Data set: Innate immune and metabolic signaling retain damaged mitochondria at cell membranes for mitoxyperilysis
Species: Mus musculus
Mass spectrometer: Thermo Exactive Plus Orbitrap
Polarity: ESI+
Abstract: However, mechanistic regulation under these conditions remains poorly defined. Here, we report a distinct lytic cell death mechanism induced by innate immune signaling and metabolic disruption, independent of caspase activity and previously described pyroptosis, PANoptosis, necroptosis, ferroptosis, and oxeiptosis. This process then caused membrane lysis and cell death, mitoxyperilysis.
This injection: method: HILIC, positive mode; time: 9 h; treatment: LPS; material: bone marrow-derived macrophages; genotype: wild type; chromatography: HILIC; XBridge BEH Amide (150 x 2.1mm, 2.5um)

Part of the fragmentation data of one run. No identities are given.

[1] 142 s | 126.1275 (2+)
55.0546:28 56.0498:59 58.0654:11 59.0606:6 67.0544:12 70.0652:23 72.0808:60 79.0542:9 81.0447:6 81.0699:32 82.0651:23 83.0855:9 84.0807:42 85.0396:7 85.0759:7 85.0841:6 96.0808:9 97.0886:41 98.0964:39 109.0760:18 109.1011:8 126.1277:999

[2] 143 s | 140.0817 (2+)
57.0450:61 58.0290:999 70.0652:94 72.0808:46 81.0209:46 95.0685:36 96.0807:109 97.0760:149 97.0842:116 98.0712:408 98.0794:223 98.0964:161 99.0553:442 99.0998:195 111.0917:81 112.0950:200 112.1121:34 122.0713:210 122.0964:93 123.0998:98 125.1028:36 140.0819:352

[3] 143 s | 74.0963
74.0964:999

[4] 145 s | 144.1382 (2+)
58.0654:262 72.0808:752 81.0699:49 100.1121:999 126.1277:57 144.1383:436

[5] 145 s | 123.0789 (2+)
82.0525:999 123.0791:52

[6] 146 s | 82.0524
54.0341:243 55.0375:752 62.9967:126 69.8982:133 82.0525:999

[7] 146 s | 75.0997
75.0553:9 75.0998:999

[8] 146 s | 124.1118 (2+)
73.8148:88 79.0543:95 81.0699:143 82.0526:132 83.0240:87 83.0560:202 83.0603:570 95.0729:79 124.1122:999

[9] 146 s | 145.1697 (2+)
58.0654:569 62.9293:116 72.0808:84 100.1121:999 101.1155:32 103.9555:34 121.9662:822 128.1434:70 145.1700:200

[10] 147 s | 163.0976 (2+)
54.0342:999 55.0546:62 57.0702:188 81.0447:681 89.0597:155 101.0962:40 107.0704:32 122.0713:577 123.0793:33 136.0871:42 140.0818:58 163.0978:288

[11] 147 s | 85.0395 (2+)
68.0495:12 85.0396:999

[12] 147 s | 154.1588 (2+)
58.0654:130 67.0543:19 69.0700:20 72.0444:78 72.0808:585 109.1012:19 111.0917:19 112.1121:104 154.1591:999
